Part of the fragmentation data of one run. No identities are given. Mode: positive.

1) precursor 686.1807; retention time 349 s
686.183 | 1000
355.070 | 727
371.101 | 558
281.052 | 155
429.089 | 121
266.999 | 112
341.017 | 75
223.064 | 70
445.119 | 66
297.082 | 52
207.031 | 31
373.082 | 21

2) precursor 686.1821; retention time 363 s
686.179 | 1000
355.069 | 932
371.099 | 838
281.051 | 214
266.999 | 138
223.063 | 91
429.089 | 85
297.082 | 73
207.032 | 44
373.077 | 34
341.015 | 33

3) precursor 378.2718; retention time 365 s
378.273 | 1000
257.965 | 264
256.963 | 230
162.946 | 181
369.266 | 134
295.175 | 122
360.993 | 92
295.222 | 81
264.276 | 77
343.311 | 73
317.974 | 66
297.019 | 59
98.979 | 52
222.024 | 51
279.097 | 48
238.968 | 41
118.925 | 37
212.105 | 36
294.191 | 34
257.984 | 34
317.021 | 33
361.239 | 33
284.980 | 31
166.061 | 31
179.107 | 30
343.192 | 29
84.084 | 29
336.197 | 29
317.905 | 26
318.025 | 23
272.960 | 22
264.266 | 21
252.169 | 21
251.193 | 21
250.132 | 21
95.088 | 21

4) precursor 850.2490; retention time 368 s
850.248 | 1000
355.070 | 356
371.101 | 255
445.119 | 161
815.211 | 139
429.088 | 132
341.018 | 100
281.051 | 83
503.105 | 51
266.999 | 40
519.137 | 30
297.082 | 28
223.064 | 28
577.128 | 25
790.495 | 23
415.037 | 16
207.032 | 12
221.083 | 11
593.149 | 10
389.111 | 9
463.127 | 9
799.168 | 8
847.542 | 7

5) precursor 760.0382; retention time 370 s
760.037 | 1000
579.535 | 833
580.537 | 86
716.520 | 53
534.513 | 48
445.195 | 39
516.504 | 35
717.586 | 33
253.253 | 30
184.072 | 26
717.029 | 23
696.465 | 18
716.552 | 18
715.438 | 17

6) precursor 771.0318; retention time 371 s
771.030 | 1000
581.537 | 522
727.515 | 378
579.535 | 370
582.551 | 195
554.218 | 146
580.535 | 138
592.382 | 102
580.567 | 76
728.011 | 74
728.030 | 53
741.073 | 48
328.283 | 45
739.544 | 45
727.543 | 29
628.278 | 25
184.068 | 22
753.544 | 15
264.271 | 11

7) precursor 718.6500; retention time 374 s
184.073 | 1000
185.076 | 370
700.581 | 106
716.297 | 65
125.000 | 54
86.098 | 21

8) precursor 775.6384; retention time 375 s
717.588 | 1000
184.073 | 218
775.639 | 131
195.002 | 119
581.541 | 69
603.511 | 22

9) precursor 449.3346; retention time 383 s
59.064 | 1000
366.193 | 365
59.074 | 137
350.340 | 102
432.328 | 38

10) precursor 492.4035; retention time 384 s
102.128 | 1000
492.403 | 635
419.232 | 517
475.294 | 372
363.166 | 215
363.177 | 171
475.322 | 126
307.103 | 74
251.056 | 55
60.083 | 54
100.111 | 38
474.325 | 33
307.119 | 27
88.125 | 22

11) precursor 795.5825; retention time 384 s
579.535 | 1000
778.553 | 171
795.584 | 121

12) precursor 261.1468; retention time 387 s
98.976 | 1000
99.980 | 289
160.037 | 258
140.002 | 239
201.062 | 217
141.006 | 210
159.033 | 195
159.996 | 165
158.997 | 138
201.025 | 115
141.044 | 78
243.171 | 68
220.057 | 67
226.148 | 54
200.060 | 53
123.111 | 52
201.090 | 51
219.107 | 50
201.111 | 48
200.980 | 45
220.091 | 45
244.129 | 44
244.200 | 35
226.194 | 34
140.986 | 34
101.962 | 30
177.063 | 30
226.186 | 28
202.072 | 27
202.089 | 27
99.014 | 26
180.975 | 25
219.094 | 25
163.144 | 24
163.168 | 24
157.048 | 24

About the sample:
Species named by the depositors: Homo sapiens
Project: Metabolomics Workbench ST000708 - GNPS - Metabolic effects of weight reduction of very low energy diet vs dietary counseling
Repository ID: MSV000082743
